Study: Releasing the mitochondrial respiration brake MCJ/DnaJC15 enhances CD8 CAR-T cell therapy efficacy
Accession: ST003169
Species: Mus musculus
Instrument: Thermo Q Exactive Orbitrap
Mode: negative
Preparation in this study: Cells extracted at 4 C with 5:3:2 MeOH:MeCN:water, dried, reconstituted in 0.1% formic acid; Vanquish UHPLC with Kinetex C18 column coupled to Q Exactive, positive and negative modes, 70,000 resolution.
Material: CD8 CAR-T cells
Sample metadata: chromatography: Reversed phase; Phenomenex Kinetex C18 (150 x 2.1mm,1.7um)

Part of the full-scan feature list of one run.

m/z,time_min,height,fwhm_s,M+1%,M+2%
461.167,1.80,1.6e5,2,-,-
483.152,1.80,1.5e5,2,-,-
298.130,1.80,1.4e5,2,-,-
242.070,1.80,1.3e5,1,-,-
84.991,1.80,1.2e5,4,-,-
203.129,1.80,1.2e5,4,-,-
235.170,1.80,1.1e5,1,-,-
87.045,1.80,1.0e5,8,-,-
283.139,1.80,9.9e4,2,-,-
503.214,1.80,9.0e4,3,-,-
181.051,1.80,8.9e4,9,-,-
517.229,1.80,8.8e4,2,-,-
441.213,1.80,8.1e4,3,-,-
217.010,1.80,7.9e4,2,-,-
197.020,1.81,4.6e5,2,-,-
205.087,1.81,3.1e5,3,-,-
519.149,1.81,2.1e5,2,-,-
200.979,1.81,2.0e5,3,-,-
99.009,1.81,1.9e5,5,-,-
346.159,1.81,9.8e4,5,-,-
353.160,1.81,9.1e4,4,-,-
214.108,1.81,8.9e4,1,-,-
427.198,1.81,8.0e4,3,-,-
191.071,1.81,7.5e4,6,-,-
487.219,1.81,7.5e4,4,-,-
408.151,1.81,7.4e4,1,-,-
195.139,1.81,6.9e4,2,-,-
381.132,1.81,6.4e4,2,-,-
620.248,1.81,5.8e4,1,-,-
127.113,1.81,5.3e5,2,-,-
403.197,1.81,5.3e5,2,-,-
214.145,1.81,2.6e5,2,-,-
157.069,1.81,1.7e5,4,-,-
511.183,1.81,1.3e5,2,-,-
181.123,1.81,1.3e5,4,-,-
231.160,1.81,1.2e5,4,-,-
177.056,1.81,9.0e4,5,-,-
485.239,1.81,7.3e4,3,-,-
272.159,1.81,7.0e4,2,-,-
273.127,1.82,4.2e5,2,26,-
